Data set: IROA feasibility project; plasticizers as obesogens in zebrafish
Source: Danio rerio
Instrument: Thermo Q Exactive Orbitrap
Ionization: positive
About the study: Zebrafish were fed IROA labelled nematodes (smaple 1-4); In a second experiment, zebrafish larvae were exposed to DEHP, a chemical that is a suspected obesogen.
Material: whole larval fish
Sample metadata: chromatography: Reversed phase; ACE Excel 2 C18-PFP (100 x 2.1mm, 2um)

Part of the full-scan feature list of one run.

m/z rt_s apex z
248.124 409 3.6e5 -
240.105 409 1.6e5 1
228.134 409 7.9e4 -
237.087 409 5.5e4 -
189.123 409 2.4e5 1
148.060 409 6.8e4 -
180.159 409 6.2e4 -
215.655 411 2.6e5 2
165.113 411 5.8e4 -
170.117 411 7.0e4 -
124.112 411 9.3e4 -
211.094 412 5.7e4 -
228.133 412 1.5e5 -
83.536 412 9.0e4 -
220.116 412 8.7e4 1
90.504 412 7.3e4 -
238.057 412 6.0e4 -
104.070 412 9.6e4 -
219.711 412 5.8e4 2
266.121 413 3.1e5 1
263.102 413 7.5e4 1
273.135 413 5.8e4 -
232.128 413 2.1e5 -
224.111 413 1.0e5 -
77.999 414 7.0e4 -
129.055 414 1.8e5 -
210.112 414 1.2e5 1
237.084 416 1.2e5 -
77.999 416 5.3e4 -
159.037 417 7.3e4 -
156.534 417 6.8e4 -
295.128 417 2.9e5 1
168.043 417 2.6e5 2
179.551 417 9.4e4 2
311.122 418 1.6e5 1
260.124 419 1.4e5 -
252.105 419 7.2e4 -
224.127 420 6.3e4 -
181.072 420 4.7e4 -
188.039 420 2.9e5 2
296.097 420 2.4e5 1
176.531 420 1.4e5 2
318.079 420 1.2e5 1
173.129 420 6.3e4 -
90.505 421 5.9e4 -
99.513 421 3.1e5 -
90.521 421 8.2e4 -
168.065 421 8.1e4 -
134.037 422 1.5e5 -
122.528 422 1.4e5 -
101.060 422 9.2e4 -
147.065 422 5.8e4 -
169.047 422 4.8e4 -
178.123 422 2.3e5 -
134.044 422 2.0e5 -
129.055 422 2.0e5 1
111.044 422 1.5e5 -
228.133 423 7.4e4 -
274.140 423 5.0e4 -
83.037 424 6.1e4 -
256.175 424 2.6e5 1
284.206 424 1.3e5 1
139.052 424 5.6e4 -
145.035 424 3.5e5 -
136.073 425 2.8e5 1
208.133 425 1.0e5 1
126.039 425 9.4e4 -
90.549 425 8.3e4 -
123.536 425 6.4e4 -
186.019 425 5.0e4 -
113.060 425 4.1e5 1
114.531 425 6.2e4 -
83.037 425 5.5e4 -
223.107 426 6.9e4 -
281.059 426 4.9e4 -
152.947 426 4.8e4 -
252.072 427 1.2e5 1
269.058 427 4.9e4 -
193.013 428 9.9e4 1
185.128 428 4.7e4 -
211.024 428 4.7e4 -
282.115 428 1.3e5 1
90.550 428 6.7e4 -
290.134 428 2.8e5 -
83.037 428 4.9e4 -
180.138 429 4.8e4 -
212.206 429 6.7e4 2
184.096 430 2.1e5 1
141.807 430 5.9e4 -
83.536 431 8.2e4 -
89.507 431 1.5e5 -
274.140 431 9.6e4 -
77.999 431 5.6e4 -
138.091 432 6.3e4 -
402.667 433 9.5e4 2
97.029 433 6.5e4 -
300.436 434 8.6e4 3
203.091 434 5.2e4 -
431.178 434 1.8e5 2
158.081 434 6.5e4 -
90.506 434 6.2e4 -
73.532 434 5.0e4 -
181.083 434 1.2e5 -
141.091 434 1.1e5 -
190.143 434 5.2e4 -
138.128 435 1.0e5 1
96.526 435 4.7e4 -
201.620 435 1.1e5 -
91.524 435 9.9e4 -
197.612 435 5.7e4 2
90.503 436 7.5e4 -
229.154 436 5.7e4 -
90.506 437 6.4e4 -
102.091 437 8.3e4 -
177.113 437 7.4e4 2
353.219 437 5.0e4 1
83.536 438 8.5e4 -
178.123 438 6.5e4 -
218.984 438 5.0e4 -
238.415 439 2.1e5 3
675.281 439 1.1e5 1
357.117 439 8.8e4 2
198.109 439 5.6e4 2
206.102 439 5.0e4 -
189.076 439 4.8e4 -
92.522 439 3.3e5 -
202.118 439 1.2e5 -
90.503 439 8.5e4 -
229.154 440 5.9e4 -
300.201 440 4.0e5 1
283.174 440 2.0e5 1
305.156 440 2.0e5 1
161.064 440 6.4e4 -
328.232 440 5.4e4 -
109.022 440 6.7e4 -
223.093 440 1.7e5 1
183.101 440 7.5e4 1
246.169 440 6.2e4 -
286.691 441 1.1e5 2
90.521 441 7.4e4 -
146.980 442 1.5e5 -
345.152 442 9.1e4 2
139.123 442 7.2e4 -
225.109 442 6.8e4 1
199.128 442 5.2e4 -
192.138 443 3.2e5 1
180.051 443 2.3e5 2
190.036 443 1.3e5 -
155.526 443 4.7e4 -
167.526 443 3.8e5 2
462.618 443 3.2e5 2
334.054 443 2.6e5 1
194.067 443 1.2e5 -
108.536 443 1.0e5 -
610.165 443 8.5e4 2
208.082 443 6.9e4 -
216.515 443 6.6e4 -
189.056 443 6.5e4 -
292.544 443 6.3e4 -
111.541 444 1.5e5 -
219.075 444 1.1e5 -
201.620 444 1.0e5 -
167.034 444 9.9e4 -
218.066 444 9.8e4 -
323.057 444 8.4e4 2
254.089 444 8.1e4 -
137.515 444 7.9e4 -
199.041 444 7.5e4 -
307.084 444 5.7e4 2
327.141 444 5.4e4 -
340.062 444 7.2e4 -
174.516 444 7.2e4 -
629.138 444 5.9e4 1
108.518 444 5.7e4 -
178.543 444 5.6e4 -
302.194 444 1.3e5 1
113.036 444 5.8e4 -
435.158 444 5.4e4 -
222.148 444 7.7e4 1
100.529 445 5.7e4 -
280.103 446 6.2e4 -
90.507 446 5.0e4 -
228.133 446 8.3e4 -
132.102 446 7.4e4 -
314.179 447 5.6e4 -
90.549 448 8.5e4 -
91.524 448 1.0e5 -
232.154 448 4.9e4 -
337.150 449 5.1e4 -
222.076 449 5.5e4 -
223.107 449 3.9e5 1
198.710 449 1.9e5 -
385.172 449 5.4e4 -
90.503 450 8.3e4 -
102.006 450 4.7e4 -
100.510 450 1.4e5 -
299.146 450 5.0e4 -
89.507 450 1.7e5 -
136.112 450 4.7e4 -
90.507 451 5.4e4 -
170.081 451 6.0e4 -
197.078 451 8.3e4 -
99.044 451 5.1e4 -
90.549 451 8.7e4 -
83.037 451 7.2e4 -
218.984 451 4.9e4 -
156.042 452 2.5e5 1
186.019 452 5.2e4 -
109.022 452 8.0e4 -
344.226 452 4.0e5 1
349.183 452 1.1e5 1
327.200 452 1.1e5 1
159.065 452 6.8e4 -
190.095 453 1.6e5 -
244.129 453 1.2e5 -
171.065 453 9.2e4 -
186.086 453 6.5e4 2
236.110 453 5.5e4 -
181.581 453 5.4e4 -
132.102 453 1.4e5 1
220.116 453 2.4e5 1
132.809 453 1.7e5 -
138.122 453 6.6e4 -
216.134 453 5.6e4 -
217.096 453 5.2e4 -
227.130 453 5.0e4 -
313.162 454 5.3e4 -
116.107 454 5.1e4 -
73.065 454 1.1e5 -
196.037 454 1.5e5 2
74.060 454 1.4e5 -
207.545 454 8.0e4 -
316.065 454 7.5e4 1
187.032 454 7.3e4 -
194.175 455 1.6e5 -
215.125 455 7.5e4 -
224.091 455 1.3e5 1
117.091 455 1.0e5 -
230.150 455 4.7e4 -
131.106 456 1.1e5 -
90.504 456 7.6e4 -
144.992 456 6.6e4 -
123.554 456 5.8e4 -
195.968 456 4.7e4 -
169.086 456 3.2e5 1
209.078 456 1.2e5 1
166.144 456 8.0e4 -
88.076 457 1.4e5 1
204.122 457 7.3e4 -
152.947 457 5.2e4 -
90.521 457 8.5e4 -
264.141 458 6.8e4 -
108.517 458 5.9e4 -
77.999 458 5.4e4 -
225.109 458 4.8e4 -
111.522 458 4.6e4 -
313.162 459 1.7e5 -
123.040 459 6.0e4 -
163.115 459 4.8e4 -
130.966 459 3.5e5 -
193.100 459 1.7e5 -
164.561 459 9.4e4 -
229.091 459 6.2e4 -
156.561 459 5.4e4 -
123.080 459 5.1e4 -
246.073 459 2.6e5 -
148.057 459 2.2e5 -
119.071 459 2.1e5 -
76.030 459 2.1e5 -
117.057 459 1.6e5 -
119.090 459 1.5e5 -
85.076 459 1.2e5 -
215.802 459 1.1e5 -
415.224 459 2.6e5 1
75.030 459 1.4e5 -
412.206 459 1.4e5 -
146.091 459 1.1e5 -
260.097 459 1.1e5 -
224.111 459 1.0e5 -
235.106 459 7.3e4 -
461.188 459 6.5e4 -
131.071 459 6.3e4 -
134.093 459 3.5e5 -
125.083 459 3.5e5 -
300.086 459 3.4e5 -
154.114 459 3.1e5 -
420.224 459 2.3e5 -
163.095 459 2.2e5 -
153.105 459 2.1e5 -
153.054 459 2.1e5 -
430.258 459 2.0e5 -
159.091 459 1.9e5 -
147.099 459 1.7e5 -
181.097 459 1.7e5 -
200.104 459 1.3e5 -
130.065 459 1.3e5 -
422.237 459 1.3e5 -
395.410 459 1.3e5 1
138.091 459 1.2e5 -
211.117 459 1.1e5 -
248.123 459 9.3e4 -
152.098 459 8.9e4 -
358.204 459 7.5e4 -
469.206 459 6.9e4 -
140.108 459 5.4e4 -
268.127 460 3.8e5 -
170.109 460 3.7e5 -
157.063 460 3.7e5 -
232.130 460 2.3e5 -
89.507 460 2.2e5 -
260.108 460 2.1e5 -
292.067 460 1.8e5 -
197.102 460 1.7e5 -
168.571 460 1.7e5 -
124.084 460 1.4e5 -
453.246 460 1.3e5 -
219.110 460 1.2e5 -
146.060 460 1.1e5 -
144.048 460 1.1e5 -
154.087 460 8.8e4 -
100.529 460 7.4e4 -
193.143 460 6.6e4 -
183.140 460 1.9e5 -
168.121 460 1.0e5 -
445.224 460 9.7e4 -
118.065 460 9.4e4 -
461.270 460 9.0e4 -
176.126 460 9.0e4 -
79.520 460 7.7e4 -
168.093 460 6.5e4 -
160.076 460 5.0e4 -
111.541 460 2.4e5 -
108.536 460 1.6e5 -
91.542 460 5.8e4 -
145.554 460 5.5e4 -
244.129 460 9.8e4 -
129.979 460 7.7e4 -
236.110 461 5.0e4 -
74.060 461 1.7e5 -
113.036 461 8.9e4 -
108.518 461 6.4e4 -
195.993 461 5.8e4 -
299.146 461 5.6e4 -
323.143 461 5.8e4 -
97.028 461 4.9e4 -
331.159 461 1.2e5 -
77.999 461 5.7e4 -
257.147 461 5.0e4 -
281.135 462 8.3e4 1
124.076 463 1.9e5 1
388.252 463 3.0e5 1
272.159 463 1.5e5 -
264.141 463 1.3e5 2
393.207 463 7.3e4 1
371.226 463 7.1e4 1
159.970 463 5.8e4 -
139.111 463 4.7e4 -
215.125 463 8.8e4 -
83.536 464 8.3e4 -
137.045 464 4.8e4 -
329.156 464 8.7e4 1
73.532 464 6.1e4 -
119.001 464 6.0e4 -
90.507 464 5.9e4 -
83.037 464 7.2e4 -
90.548 465 8.5e4 -
281.135 465 7.2e4 -
102.060 465 5.2e4 -
111.117 465 7.1e4 -
90.502 465 7.0e4 -
89.507 466 1.8e5 -
157.086 466 4.7e4 -
77.999 466 5.1e4 -
91.524 466 1.1e5 -
145.086 466 5.8e4 -
243.182 468 1.4e5 2
264.642 468 8.6e4 -
253.140 468 6.8e4 -
204.160 468 5.2e4 -
260.632 468 9.1e4 2
89.507 468 1.8e5 -
250.127 469 3.3e5 1
240.133 469 1.3e5 -
247.108 469 9.0e4 1
257.140 469 6.8e4 -
232.116 469 6.2e4 -
402.231 469 4.8e4 1
331.159 471 6.1e4 -
127.075 471 8.3e4 -
158.096 471 3.2e5 1
141.044 471 8.8e4 -
125.059 471 8.3e4 -
143.070 472 1.0e5 -
129.536 472 4.9e4 -
437.236 472 4.8e4 -
267.120 472 2.6e5 1
432.280 472 2.2e5 1
227.128 472 1.1e5 -
102.006 472 5.6e4 -
415.252 472 4.8e4 -
